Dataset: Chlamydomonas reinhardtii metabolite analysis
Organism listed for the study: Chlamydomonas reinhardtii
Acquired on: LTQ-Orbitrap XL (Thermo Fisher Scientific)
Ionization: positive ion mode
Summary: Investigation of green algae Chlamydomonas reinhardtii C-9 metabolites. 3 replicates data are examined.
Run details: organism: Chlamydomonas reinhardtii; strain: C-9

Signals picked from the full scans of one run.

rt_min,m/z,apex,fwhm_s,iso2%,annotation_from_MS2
20.56,1062.4997,4.5e5,36,-,
20.56,603.1532,2.9e5,36,-,
20.61,247.1036,5.4e5,20,-,
20.66,193.0680,7.5e5,13,-,
20.72,170.0924,7.8e5,42,-,
20.77,385.1287,2.7e5,23,-,
20.77,268.1026,2.2e5,16,-,
20.88,346.0410,4.3e5,30,-,
20.88,269.1607,3.0e5,29,-,
20.94,324.0590,1.8e6,30,1,
21.27,336.1400,6.3e5,20,-,
21.27,806.4226,2.7e5,30,-,
21.48,203.1502,9.3e5,13,-,
21.54,673.8434,6.2e5,26,-,
22.02,171.1492,6.7e5,280,-,
22.02,161.5973,3.8e5,26,-,
22.18,288.2029,5.7e5,46,-,
22.24,365.1553,2.3e5,19,-,
22.35,171.1492,7.0e5,16,-,
22.35,294.1811,2.2e5,23,-,
22.51,821.4056,7.9e5,534,-,
22.51,260.1968,3.4e5,49,-,
22.62,537.3010,5.9e5,29,-,
23.00,175.1441,8.1e5,23,-,
23.00,230.0372,5.6e5,23,-,
23.06,237.0903,1.9e6,20,4,
23.06,255.1451,3.7e5,26,-,
23.33,689.2109,4.3e6,29,7,
23.33,667.2291,3.4e6,29,6,
23.33,684.2557,1.3e6,32,6,
23.33,1355.4333,5.3e5,26,20,
23.33,361.0777,4.7e5,29,-,
23.33,1143.5259,3.5e5,29,-,
23.33,161.1284,3.4e5,23,-,
23.33,757.1986,2.9e5,29,8,
23.33,1333.4513,2.5e5,26,21,
23.38,649.2186,1.0e6,23,6,
23.38,153.5833,4.3e5,26,-,
23.38,487.1656,3.8e5,26,-,
23.38,353.0915,2.8e5,29,-,
23.44,306.1593,3.3e5,22,-,
23.44,907.2531,2.6e5,16,-,
23.44,187.1440,2.2e5,52,-,
23.54,241.0310,8.1e6,19,9,Cystine; C6H12N2O4S2 [M+H]+
23.54,156.0764,1.1e6,13,-,
23.54,152.9913,6.8e5,22,-,
23.59,188.1211,2.7e5,30,-,
23.65,447.0675,5.6e5,20,-,
23.65,886.4103,2.6e5,31,-,
23.70,156.0767,1.5e7,12,-,C6H9N3O2 [M+H]+
23.70,178.0587,2.2e5,17,-,
23.74,175.1189,7.7e6,8,-,
23.74,189.1597,1.7e6,28,-,
23.74,274.1873,5.9e5,22,-,
23.79,449.0769,3.4e5,18,9,
23.83,156.0767,1.5e7,13,-,C6H9N3O2 [M+H]+
23.83,214.0511,1.0e7,21,-,
23.83,427.0950,3.6e6,18,9,
23.83,215.0491,8.8e5,21,-,
23.87,307.0831,2.6e6,32,-,
23.87,253.1294,3.1e5,21,-,
23.91,175.1189,3.0e7,21,-,
23.91,176.1222,2.0e6,21,-,
23.91,197.1009,6.2e5,24,-,
23.91,613.1592,5.2e5,29,8,
23.91,349.2304,2.9e5,18,-,
23.91,1090.2045,2.4e5,18,-,
23.96,176.1160,4.4e5,18,-,
23.96,175.1214,4.1e5,21,25,
23.96,175.1225,3.5e5,18,30,
23.96,175.1149,2.8e5,18,-,
24.00,838.2281,1.0e6,19,7,
24.00,249.0634,4.2e5,36,-,
24.05,664.1162,1.8e7,34,5,
24.05,1327.2260,1.1e6,26,16,
24.05,246.1811,4.7e5,26,-,
24.05,1141.9696,3.5e5,31,-,
24.05,860.2101,3.4e5,19,-,
24.05,351.5351,3.1e5,29,-,
24.09,686.0983,2.5e6,21,4,
24.09,708.0803,4.5e5,21,-,
24.09,1349.2081,3.2e5,18,20,
24.09,359.0174,2.5e5,31,-,
24.14,332.5616,1.2e7,34,-,
24.14,359.5213,6.7e5,34,-,
24.14,664.6178,5.4e5,24,-,
24.14,542.0683,3.3e5,34,-,
24.14,995.6711,2.8e5,18,-,
24.14,691.0756,2.4e5,26,-,
24.18,607.2456,2.5e5,16,-,
24.31,810.2224,1.6e6,17,7,
24.31,832.2039,4.0e5,17,6,
24.35,155.5917,5.6e5,30,-,
24.39,260.1716,2.4e5,22,-,
24.48,191.0766,2.5e5,25,-,
24.69,298.0525,7.6e5,22,8,
24.79,171.1492,7.1e5,156,-,
24.85,275.0705,2.6e5,19,-,
24.85,549.1339,2.4e5,16,-,
24.85,647.3489,2.2e5,29,-,
24.90,227.1138,5.1e5,26,-,
25.01,480.7589,3.0e5,29,-,
25.01,380.7190,2.9e5,26,-,
25.28,242.5618,6.8e5,19,-,
25.49,846.3086,8.6e5,29,10,
25.49,1224.5524,2.2e5,29,-,
25.49,271.1036,2.2e5,19,-,
25.55,829.2818,3.9e6,29,11,
25.55,851.2639,2.1e6,29,10,
25.55,442.1040,5.1e5,29,-,
25.55,244.1655,3.1e5,29,-,
25.55,434.1178,2.3e5,29,-,
25.55,811.2716,2.2e5,23,9,
25.71,1231.8149,1.1e6,73,-,
25.71,257.1243,4.0e5,22,-,
25.76,1539.2660,2.9e5,70,-,
25.81,1232.0153,1.1e6,73,-,
25.81,1231.6146,9.0e5,73,-,
25.81,1232.2158,7.8e5,70,-,
25.81,1231.4140,5.0e5,73,-,
25.86,1540.0179,2.5e5,77,-,
26.13,246.1560,6.5e5,23,-,
26.13,213.0982,3.5e5,26,-,
26.13,151.0971,2.7e5,26,-,
26.24,218.1499,8.8e5,26,-,
26.29,270.0559,3.5e5,25,-,
26.34,243.1087,4.2e5,22,-,
26.39,161.0379,9.2e5,12,-,
26.39,152.5844,5.3e5,22,-,
26.45,321.0684,9.7e5,22,8,
26.45,202.0644,2.9e5,19,-,
26.45,304.1614,2.6e5,22,-,
26.55,171.1492,7.4e5,169,-,
26.55,276.1553,2.5e5,31,-,
26.60,175.1189,4.7e5,31,-,
26.60,232.1404,2.5e5,44,-,
26.65,1189.7961,2.7e5,32,28,
26.70,323.2804,3.9e5,54,-,
26.70,595.4015,3.0e5,41,-,
26.86,595.9032,2.2e5,38,-,
26.97,276.1665,4.2e5,26,-,
26.97,262.1397,3.9e5,22,-,
27.02,248.1604,3.0e5,26,-,
27.13,1013.3169,8.5e5,26,13,
27.13,342.1393,7.1e5,19,-,
27.13,1008.3615,5.5e5,26,13,
27.13,204.1342,3.6e5,26,-,
27.19,991.3351,2.9e6,29,15,
27.19,523.1305,4.1e5,26,-,
27.39,298.0967,7.2e6,26,4,C11H15N5O3S [M+H]+
27.43,200.0758,9.8e6,22,-,
27.43,399.1443,4.6e6,22,5,
27.43,201.0738,4.6e5,29,-,
27.43,200.5747,2.3e5,22,-,
27.47,507.1325,8.5e5,19,9,
27.52,254.0698,6.8e6,23,-,
27.52,255.0677,6.1e5,19,-,
27.62,560.0399,2.2e5,67,-,
27.67,1406.5671,4.2e5,22,26,
27.82,152.0924,4.1e5,26,-,
27.88,262.1509,2.7e5,29,-,
27.88,303.1774,2.2e5,26,-,
27.93,234.1448,3.4e5,19,-,
28.42,267.6294,9.3e5,19,-,
28.42,540.9464,7.6e5,230,-,
28.47,1153.3881,1.6e6,22,17,
28.47,604.1569,3.6e5,25,-,
28.52,1170.4147,9.2e5,16,15,
28.52,1175.3697,8.2e5,22,19,
28.52,371.1131,3.2e5,16,-,
28.74,307.1474,4.1e5,22,-,
29.32,277.1369,3.6e5,26,-,
29.32,255.1550,2.7e5,22,-,
29.42,541.2806,3.5e5,154,-,
29.75,1315.4410,8.9e5,19,22,
29.75,1332.4675,4.3e5,22,21,
29.75,1337.4227,3.8e5,22,24,
29.80,741.4006,2.5e5,58,-,
30.17,201.0566,3.1e5,29,-,
30.23,401.1058,2.8e5,23,7,
30.28,894.6921,3.5e5,48,-,
30.34,894.8925,4.6e5,41,-,
30.34,895.0930,4.3e5,45,-,
30.44,895.2936,3.1e5,41,-,
30.49,151.0352,9.8e5,19,-,
30.49,292.1016,3.1e5,21,-,
30.49,886.4831,2.2e5,28,-,
30.55,199.0697,4.2e5,18,-,
30.60,169.0458,2.2e6,12,-,
30.64,184.9855,2.8e6,11,39,
30.64,153.0328,1.8e6,9,-,
30.69,182.9851,1.6e6,23,-,
30.69,255.9388,3.2e5,16,-,
30.73,239.0163,3.6e5,44,-,
30.78,151.0351,1.9e7,19,16,
30.78,223.9890,1.4e6,41,28,
30.78,241.9995,4.4e5,41,27,
30.78,411.9540,2.4e5,78,-,
30.82,151.0352,2.2e7,27,14,
30.82,265.0155,2.3e6,38,29,
